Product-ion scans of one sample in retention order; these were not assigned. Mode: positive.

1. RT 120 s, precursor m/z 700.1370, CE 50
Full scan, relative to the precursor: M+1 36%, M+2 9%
1) 199.1241 100%
2) 110.0635 91%
3) 136.9727 89%
4) 234.0672 85%

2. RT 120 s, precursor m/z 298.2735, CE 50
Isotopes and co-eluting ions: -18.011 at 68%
1) 89.0593 100%
2) 78.7907 94%
3) 95.7661 91%
4) 287.4080 91%
5) 182.5280 90%
6) 75.2620 78%

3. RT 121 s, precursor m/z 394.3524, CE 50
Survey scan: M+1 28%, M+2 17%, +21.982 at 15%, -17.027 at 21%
1) 67.1260 100%
2) 295.8561 92%
3) 217.9642 88%
4) 352.8172 87%
5) 123.2610 87%
6) 190.5794 84%
7) 78.5787 81%

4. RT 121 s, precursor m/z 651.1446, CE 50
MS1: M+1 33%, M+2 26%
1) 615.1694 100%
2) 497.1416 64%
3) 483.1278 63%
4) 557.1584 58%
5) 498.1491 51%
6) 651.1471 32%
7) 542.1401 32%
8) 541.1340 30%
9) 482.1208 29%
10) 592.1335 18%
11) 496.1322 18%
12) 468.1072 17%
13) 481.1104 16%
14) 556.1510 14%

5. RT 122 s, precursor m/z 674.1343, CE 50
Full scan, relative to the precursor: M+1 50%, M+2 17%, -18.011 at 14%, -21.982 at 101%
1) 616.1758 100%
2) 521.1367 56%
3) 557.1667 54%
4) 498.1470 53%
5) 594.1680 40%
6) 91.8771 35%

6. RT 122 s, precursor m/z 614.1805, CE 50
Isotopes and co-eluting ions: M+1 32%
1) 614.1807 100%
2) 496.1542 79%
3) 555.1671 78%
4) 495.1472 48%
5) 481.1324 17%
6) 480.1240 7%
7) 466.1076 5%
8) 494.1410 5%
9) 555.2770 4%
10) 496.0613 3%
11) 482.1279 2%

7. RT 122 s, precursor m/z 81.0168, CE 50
1) 81.0169 100%
2) 65.9936 22%
3) 63.0062 7%
4) 55.5636 4%

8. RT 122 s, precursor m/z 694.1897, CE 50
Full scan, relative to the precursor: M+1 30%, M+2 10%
1) 616.1810 100%
2) 498.1537 63%
3) 557.1655 54%
4) 497.1417 43%
5) 488.6997 23%
6) 255.9912 21%
7) 186.0057 20%
8) 83.1051 20%

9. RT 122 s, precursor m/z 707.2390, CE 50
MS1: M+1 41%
1) 649.7982 100%
2) 94.7855 95%
3) 619.0350 87%
4) 122.1712 83%
5) 157.6976 78%

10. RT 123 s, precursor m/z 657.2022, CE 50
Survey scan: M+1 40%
1) 95.9211 100%
2) 324.1379 89%
3) 114.1632 85%
4) 177.6127 83%
5) 340.9169 83%
6) 141.7095 80%
7) 265.5570 78%

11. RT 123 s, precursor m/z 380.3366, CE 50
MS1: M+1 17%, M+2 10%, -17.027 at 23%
1) 264.2693 100%
2) 126.7811 61%
3) 66.2246 61%
4) 68.5271 59%
5) 54.0595 54%
6) 143.1955 50%

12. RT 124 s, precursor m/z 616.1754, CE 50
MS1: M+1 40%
1) 616.1757 100%
2) 557.1625 69%
3) 498.1496 67%
4) 497.1416 52%
5) 483.1260 16%
6) 482.1178 9%
7) 468.1028 6%
8) 496.1340 5%
9) 481.1099 3%
10) 467.0964 2%
11) 469.1098 2%
12) 471.1253 2%

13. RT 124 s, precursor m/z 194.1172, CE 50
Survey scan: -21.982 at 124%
1) 135.0439 100%
2) 194.1185 44%
3) 58.0650 38%
4) 107.0492 27%

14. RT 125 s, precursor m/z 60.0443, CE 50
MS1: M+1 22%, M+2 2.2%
1) 60.0443 100%
2) 43.0178 30%
3) 42.0338 1%

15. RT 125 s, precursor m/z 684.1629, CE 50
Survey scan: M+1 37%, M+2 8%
1) 521.1386 100%
2) 594.1711 58%
3) 498.1534 31%
4) 550.1769 28%
5) 638.1703 19%
6) 246.1366 17%
7) 509.9946 17%
8) 147.9631 16%
9) 604.6314 16%
10) 292.0196 15%
11) 93.9058 14%

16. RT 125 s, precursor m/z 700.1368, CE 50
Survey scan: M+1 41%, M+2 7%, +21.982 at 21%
1) 79.8273 100%
2) 127.4287 95%
3) 516.0182 90%
4) 123.5457 88%

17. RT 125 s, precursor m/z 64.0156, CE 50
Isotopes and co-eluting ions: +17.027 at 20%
1) 50.8504 100%

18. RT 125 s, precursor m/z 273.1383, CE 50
1) 180.0817 100%
2) 273.1364 56%
3) 167.0730 55%
4) 90.4465 40%
5) 100.2071 36%
6) 168.7455 34%

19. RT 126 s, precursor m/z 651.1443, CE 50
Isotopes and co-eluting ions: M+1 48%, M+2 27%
1) 615.1691 100%
2) 497.1402 81%
3) 483.1253 70%
4) 498.1510 64%
5) 557.1649 52%
6) 542.1381 44%
7) 482.1183 38%
8) 541.1314 38%
9) 651.1415 34%
10) 481.1168 30%
11) 496.1340 21%
12) 592.1335 18%
13) 600.1464 17%
14) 616.1775 16%

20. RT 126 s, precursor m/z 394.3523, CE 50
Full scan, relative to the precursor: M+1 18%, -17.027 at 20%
1) 394.3485 100%
2) 369.0096 73%
3) 59.4492 70%
4) 137.3213 67%

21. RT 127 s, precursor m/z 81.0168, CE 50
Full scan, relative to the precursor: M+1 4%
1) 81.0169 100%
2) 65.9938 33%
3) 63.0064 12%
4) 54.0337 6%

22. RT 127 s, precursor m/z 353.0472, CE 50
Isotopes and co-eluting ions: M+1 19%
1) 353.0472 100%
2) 271.0768 68%
3) 80.7440 31%
4) 113.2087 30%
5) 228.4230 29%
6) 123.9848 27%
7) 115.1685 23%

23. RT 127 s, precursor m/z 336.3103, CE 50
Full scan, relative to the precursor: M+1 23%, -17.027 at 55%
1) 192.8397 100%
2) 99.8986 88%
3) 63.9263 84%
4) 202.2553 79%

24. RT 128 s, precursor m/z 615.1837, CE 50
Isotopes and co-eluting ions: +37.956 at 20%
1) 556.1710 100%
2) 497.1554 100%
3) 615.1845 99%
4) 496.1488 69%
5) 498.1557 19%
6) 482.1287 17%
7) 481.1255 14%
8) 557.1598 13%
9) 495.1494 11%

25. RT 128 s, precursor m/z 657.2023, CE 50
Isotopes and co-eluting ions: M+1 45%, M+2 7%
1) 225.2468 100%
2) 114.9950 98%
3) 107.9784 98%
4) 429.1386 94%

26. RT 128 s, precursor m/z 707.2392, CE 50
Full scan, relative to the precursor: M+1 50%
1) 92.9682 100%
2) 625.3098 98%
3) 124.9692 93%
4) 103.0840 90%

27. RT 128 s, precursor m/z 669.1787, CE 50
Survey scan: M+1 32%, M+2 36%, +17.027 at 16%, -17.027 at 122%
1) 616.1810 100%
2) 499.9848 81%
3) 168.1519 72%
4) 271.7494 69%

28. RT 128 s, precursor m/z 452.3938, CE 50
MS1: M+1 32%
1) 89.0594 100%
2) 202.0120 47%
3) 88.6657 45%
4) 60.4047 40%

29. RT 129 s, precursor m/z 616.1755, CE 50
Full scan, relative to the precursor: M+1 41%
1) 616.1760 100%
2) 498.1498 71%
3) 557.1629 69%
4) 497.1419 48%
5) 483.1266 14%
6) 482.1181 8%
7) 468.1024 6%
8) 496.1342 4%
9) 481.1099 3%
10) 467.0960 3%
11) 469.1123 2%
12) 484.1357 2%
13) 471.1253 1%

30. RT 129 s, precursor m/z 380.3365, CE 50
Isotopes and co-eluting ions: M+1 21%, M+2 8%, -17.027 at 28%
1) 57.6920 100%
2) 175.3580 92%
3) 61.8901 90%
4) 260.4213 85%
5) 301.7422 83%
6) 133.4202 82%
7) 113.1643 81%
8) 50.2895 76%

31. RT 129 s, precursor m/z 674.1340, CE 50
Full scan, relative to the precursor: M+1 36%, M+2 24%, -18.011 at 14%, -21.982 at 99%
1) 616.1730 100%
2) 557.1719 97%
3) 498.1521 75%
4) 143.8813 47%
5) 336.1796 43%
6) 71.8992 38%

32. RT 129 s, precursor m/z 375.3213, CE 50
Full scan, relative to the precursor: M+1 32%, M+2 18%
1) 245.6325 100%
2) 147.8317 96%
3) 146.4210 89%
4) 98.9510 88%
5) 68.7400 88%
6) 152.7525 87%
7) 70.7891 85%
8) 90.0249 81%

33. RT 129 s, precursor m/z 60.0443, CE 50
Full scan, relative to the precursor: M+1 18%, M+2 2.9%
1) 60.0443 100%
2) 43.0178 29%
3) 42.0337 1%

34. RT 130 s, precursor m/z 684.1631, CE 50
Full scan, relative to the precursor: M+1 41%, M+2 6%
1) 521.1368 100%
2) 594.1729 55%
3) 73.0469 33%
4) 612.1819 33%
5) 638.1535 28%
6) 185.8243 25%
7) 110.9577 21%
8) 182.9285 20%
9) 222.1336 19%

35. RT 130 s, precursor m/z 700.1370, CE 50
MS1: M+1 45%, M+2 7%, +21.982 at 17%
1) 94.0706 100%
2) 198.0789 97%
3) 84.9366 97%
4) 91.5568 96%

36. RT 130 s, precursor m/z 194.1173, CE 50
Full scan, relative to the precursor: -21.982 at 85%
1) 135.0434 100%
2) 194.1182 42%
3) 58.0653 29%
4) 142.0108 20%
5) 60.0814 19%

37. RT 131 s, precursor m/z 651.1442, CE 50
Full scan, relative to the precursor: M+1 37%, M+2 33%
1) 615.1689 100%
2) 483.1292 58%
3) 557.1611 55%
4) 497.1427 45%
5) 498.1516 43%
6) 542.1403 27%
7) 482.1168 25%
8) 541.1335 21%
9) 592.1215 15%
10) 130.8280 12%
11) 130.9653 11%
12) 112.0917 10%

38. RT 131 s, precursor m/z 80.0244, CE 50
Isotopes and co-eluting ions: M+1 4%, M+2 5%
1) 80.0250 100%
2) 65.0012 17%

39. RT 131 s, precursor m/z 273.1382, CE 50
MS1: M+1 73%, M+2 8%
1) 180.0808 100%
2) 273.1382 33%
3) 83.2324 30%

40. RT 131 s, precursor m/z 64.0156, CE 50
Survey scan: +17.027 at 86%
1) 44.0163 100%
2) 55.8463 99%
3) 51.5854 92%

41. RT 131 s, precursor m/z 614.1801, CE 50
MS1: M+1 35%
1) 614.1810 100%
2) 496.1543 70%
3) 555.1669 68%
4) 495.1462 36%
5) 481.1307 15%
6) 480.1255 8%
7) 494.1378 4%
8) 466.1050 3%
9) 465.1029 3%
10) 503.1442 3%
11) 196.0676 3%
12) 89.0596 2%
13) 93.0671 2%

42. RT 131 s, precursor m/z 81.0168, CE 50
1) 81.0170 100%
2) 65.9935 31%
3) 66.3046 8%
4) 64.7102 7%

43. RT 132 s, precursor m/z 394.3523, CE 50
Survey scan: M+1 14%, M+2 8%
1) 134.0959 100%
2) 70.5194 82%
3) 79.1036 78%
4) 111.1923 72%

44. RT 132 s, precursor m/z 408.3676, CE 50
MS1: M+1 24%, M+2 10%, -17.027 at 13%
1) 330.4619 100%
2) 74.9110 100%
3) 230.7024 99%
4) 58.8144 86%
5) 58.0124 86%
6) 138.8087 85%
7) 76.6243 84%
8) 117.7298 83%

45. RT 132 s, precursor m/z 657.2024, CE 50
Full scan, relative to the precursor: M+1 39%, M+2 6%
1) 90.2042 100%
2) 130.3938 94%
3) 233.3031 90%
4) 197.2647 82%

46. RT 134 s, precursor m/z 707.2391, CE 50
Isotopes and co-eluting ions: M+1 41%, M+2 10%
1) 499.6820 100%
2) 93.8418 94%
3) 84.5029 86%
4) 623.5494 85%
5) 351.9670 85%
6) 160.4919 83%

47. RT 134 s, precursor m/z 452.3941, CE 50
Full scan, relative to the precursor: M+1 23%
1) 98.4456 100%
2) 53.0372 89%
3) 67.2765 82%
4) 90.3012 81%
5) 110.3363 79%
6) 102.3655 77%

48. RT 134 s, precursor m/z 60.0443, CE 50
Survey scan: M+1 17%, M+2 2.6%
1) 60.0444 100%
2) 43.0178 30%
3) 42.0338 1%

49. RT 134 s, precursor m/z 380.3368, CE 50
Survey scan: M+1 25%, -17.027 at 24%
1) 50.3677 100%
2) 56.0459 86%
3) 370.5443 74%
4) 213.3617 73%
5) 135.9740 71%
6) 84.1663 69%

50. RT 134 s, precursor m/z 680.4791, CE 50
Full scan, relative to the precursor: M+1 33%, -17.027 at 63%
1) 576.7241 100%
2) 207.4759 91%
3) 416.6960 85%
4) 243.1334 80%
5) 74.1634 78%
6) 101.7896 77%
7) 102.3366 73%

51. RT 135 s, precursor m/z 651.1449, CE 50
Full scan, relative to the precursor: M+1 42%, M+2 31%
1) 615.1696 100%
2) 557.1607 69%
3) 498.1468 63%
4) 483.1253 58%
5) 497.1417 52%
6) 542.1442 44%
7) 482.1190 44%
8) 651.1460 22%
9) 541.1349 21%
10) 496.1357 17%

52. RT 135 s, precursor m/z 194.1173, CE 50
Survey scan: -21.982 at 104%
1) 135.0442 100%
2) 194.1175 88%
3) 58.0651 39%
4) 107.0493 25%
5) 86.9707 16%

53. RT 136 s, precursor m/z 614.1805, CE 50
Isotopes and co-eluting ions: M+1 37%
1) 614.1806 100%
2) 555.1673 63%
3) 496.1548 57%
4) 495.1474 39%
5) 481.1281 12%
6) 480.1239 5%
7) 466.1051 4%
8) 555.2753 3%
9) 523.1811 3%
10) 258.9145 3%
11) 72.9568 3%
12) 96.9566 3%
13) 98.9687 2%

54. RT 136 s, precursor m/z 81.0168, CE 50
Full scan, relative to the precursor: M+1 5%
1) 81.0169 100%
2) 65.9936 26%
3) 59.9389 7%
4) 67.4978 7%

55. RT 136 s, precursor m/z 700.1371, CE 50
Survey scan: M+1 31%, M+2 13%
1) 335.3829 100%
2) 83.0008 99%
3) 163.7294 88%

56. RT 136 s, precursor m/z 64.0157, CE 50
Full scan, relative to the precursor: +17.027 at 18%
1) 44.4990 100%

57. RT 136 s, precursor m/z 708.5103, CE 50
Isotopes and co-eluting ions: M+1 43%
1) 383.1406 100%
2) 495.2657 85%
3) 551.3250 77%
4) 129.9100 64%
5) 87.9883 56%

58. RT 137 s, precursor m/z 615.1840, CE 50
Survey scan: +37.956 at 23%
1) 615.1844 100%
2) 556.1687 84%
3) 497.1563 78%
4) 496.1483 62%
5) 498.1505 15%
6) 482.1332 11%

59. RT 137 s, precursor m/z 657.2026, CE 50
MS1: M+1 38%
1) 95.6740 100%
2) 221.7180 88%
3) 96.4229 87%
4) 123.2855 81%

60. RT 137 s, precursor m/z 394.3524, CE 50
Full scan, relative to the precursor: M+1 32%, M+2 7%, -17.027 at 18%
1) 394.3484 100%
2) 80.5763 56%
3) 52.3758 54%
4) 65.8171 54%
5) 116.3888 52%

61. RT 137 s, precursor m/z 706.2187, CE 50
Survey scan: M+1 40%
1) 96.5639 100%
2) 695.7085 97%
3) 94.5382 92%
4) 283.4505 83%

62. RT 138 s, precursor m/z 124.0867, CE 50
1) 124.0866 100%
2) 42.0338 45%
3) 97.0863 21%
4) 120.9374 21%

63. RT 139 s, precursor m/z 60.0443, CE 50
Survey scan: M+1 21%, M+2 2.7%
1) 60.0443 100%
2) 43.0178 31%
3) 42.0338 1%

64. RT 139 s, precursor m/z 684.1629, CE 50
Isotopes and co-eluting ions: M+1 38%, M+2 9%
1) 521.1442 100%
2) 594.1699 45%
3) 334.8601 36%
4) 186.9660 32%
5) 394.8622 32%
6) 201.1774 31%
7) 634.1706 30%
8) 175.1329 30%

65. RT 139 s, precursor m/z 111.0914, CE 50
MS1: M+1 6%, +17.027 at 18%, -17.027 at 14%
1) 111.0917 100%
2) 70.0650 19%

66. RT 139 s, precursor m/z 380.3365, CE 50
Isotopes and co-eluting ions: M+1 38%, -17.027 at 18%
1) 192.2103 100%
2) 60.0436 96%
3) 187.4604 88%
4) 219.6627 87%

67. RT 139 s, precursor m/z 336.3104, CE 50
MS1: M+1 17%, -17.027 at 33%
1) 320.4989 100%
2) 66.2182 96%
3) 51.6226 94%
4) 325.0794 89%
5) 128.7812 87%
6) 107.0551 85%

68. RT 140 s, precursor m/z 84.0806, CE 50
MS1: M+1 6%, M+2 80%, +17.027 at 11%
1) 42.0338 100%

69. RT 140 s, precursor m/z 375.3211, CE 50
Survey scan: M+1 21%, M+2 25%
1) 223.8075 100%
2) 238.8357 94%
3) 137.1208 91%
4) 70.0823 82%

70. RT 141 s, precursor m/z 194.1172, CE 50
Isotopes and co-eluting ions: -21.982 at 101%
1) 135.0443 100%
2) 194.1178 58%
3) 58.0653 46%
4) 107.0496 35%

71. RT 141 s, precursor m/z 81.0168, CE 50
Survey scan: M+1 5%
1) 81.0170 100%
2) 65.9935 21%
3) 40.0182 14%
4) 54.0338 13%
5) 63.0067 13%
6) 51.0691 8%
7) 56.0831 7%

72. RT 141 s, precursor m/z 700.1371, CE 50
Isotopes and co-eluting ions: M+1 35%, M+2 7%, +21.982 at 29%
1) 684.5399 100%
2) 75.7737 97%

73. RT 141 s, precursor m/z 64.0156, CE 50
1) 50.7409 100%
2) 61.1511 85%

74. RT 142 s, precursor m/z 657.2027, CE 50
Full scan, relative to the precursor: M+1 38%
1) 469.2629 100%
2) 333.2512 93%
3) 376.7921 87%
4) 114.8659 83%
5) 129.1620 82%
6) 130.1511 81%
7) 191.0949 79%
8) 100.0541 79%
9) 399.1917 77%
10) 128.9940 77%
11) 356.1495 76%
12) 215.1857 76%
13) 294.9732 76%
14) 341.8649 75%

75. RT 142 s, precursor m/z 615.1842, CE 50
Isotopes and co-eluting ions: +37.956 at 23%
1) 615.1850 100%
2) 497.1567 75%
3) 556.1721 42%
4) 496.1528 33%
5) 498.1515 15%
6) 467.1107 10%
7) 482.1355 9%
8) 557.1521 9%
9) 380.4125 9%
10) 239.8856 8%
11) 204.1728 8%

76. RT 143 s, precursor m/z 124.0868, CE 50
1) 124.0870 100%
2) 71.0882 48%

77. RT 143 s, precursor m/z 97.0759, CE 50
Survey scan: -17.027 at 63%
1) 97.0758 100%
2) 69.5330 8%

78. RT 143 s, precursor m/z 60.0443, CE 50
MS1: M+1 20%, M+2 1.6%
1) 60.0443 100%
2) 43.0178 32%
3) 42.0337 1%

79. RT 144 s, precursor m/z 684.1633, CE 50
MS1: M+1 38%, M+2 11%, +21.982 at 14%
1) 521.1383 100%
2) 594.1681 79%
3) 565.7471 36%
4) 103.9190 34%
5) 86.9959 32%

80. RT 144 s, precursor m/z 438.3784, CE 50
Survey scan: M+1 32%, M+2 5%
1) 89.0595 100%
2) 105.3067 69%
3) 102.8070 59%
4) 115.4764 59%
5) 222.8310 57%

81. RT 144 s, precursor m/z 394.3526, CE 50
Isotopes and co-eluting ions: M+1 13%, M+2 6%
1) 144.4773 100%
2) 89.0594 96%
3) 91.4018 93%
4) 89.7558 92%
5) 180.7456 91%
6) 63.2291 87%
7) 83.6800 84%
8) 102.6568 83%
9) 239.6228 80%
10) 71.7977 80%

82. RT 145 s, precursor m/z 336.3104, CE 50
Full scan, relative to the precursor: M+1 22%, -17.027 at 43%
1) 138.9690 100%
2) 96.8591 86%
3) 102.3045 85%
4) 189.6729 83%

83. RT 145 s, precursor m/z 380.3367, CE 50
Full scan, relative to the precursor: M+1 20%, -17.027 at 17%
1) 318.4189 100%
2) 238.2962 80%
3) 149.7405 79%
4) 51.5446 71%
5) 75.5536 70%

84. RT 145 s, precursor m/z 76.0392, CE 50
1) 76.0394 100%

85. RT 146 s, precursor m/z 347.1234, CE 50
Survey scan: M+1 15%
1) 241.0975 100%
2) 347.1258 87%
3) 58.5567 74%
4) 202.3629 70%
5) 102.6748 70%
6) 78.1915 69%
7) 139.5102 67%
8) 86.1809 67%
9) 150.9309 65%
10) 130.4600 59%

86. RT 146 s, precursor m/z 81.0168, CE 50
1) 81.0169 100%
2) 40.0181 35%
3) 65.9937 25%
4) 54.0338 22%
5) 63.0068 11%

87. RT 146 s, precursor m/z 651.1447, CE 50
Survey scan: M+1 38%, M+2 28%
1) 615.1694 100%
2) 497.1434 53%
3) 557.1633 36%
4) 498.1513 31%
5) 482.1211 28%
6) 483.1265 23%
7) 542.1376 21%
8) 651.1481 21%
9) 556.1555 19%
10) 418.7639 18%
11) 541.1335 18%
12) 592.1315 18%
13) 439.4655 15%
14) 364.7640 14%

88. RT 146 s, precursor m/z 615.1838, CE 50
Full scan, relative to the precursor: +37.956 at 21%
1) 497.1555 100%
2) 556.1704 100%
3) 615.1855 99%
4) 496.1516 60%
5) 498.1486 22%
6) 557.1605 16%
7) 482.1313 14%

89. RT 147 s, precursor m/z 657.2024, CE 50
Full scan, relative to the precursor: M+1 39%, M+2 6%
1) 152.1083 100%
2) 123.3754 96%
3) 106.4170 96%
4) 179.8355 93%
5) 138.9684 86%

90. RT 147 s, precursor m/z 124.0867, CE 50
1) 124.0872 100%
2) 42.0562 58%

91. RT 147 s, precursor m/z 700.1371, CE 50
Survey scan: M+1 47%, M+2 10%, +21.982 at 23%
1) 134.9957 100%
2) 467.7312 88%
3) 146.8363 74%

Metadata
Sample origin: Homo sapiens (uninfected)
Mass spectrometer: Thermo Orbitrap Exploris 240
Material: red blood cells
Health: uninfected
Time: 12 h
Treatment: vehicle (DMSO)
Run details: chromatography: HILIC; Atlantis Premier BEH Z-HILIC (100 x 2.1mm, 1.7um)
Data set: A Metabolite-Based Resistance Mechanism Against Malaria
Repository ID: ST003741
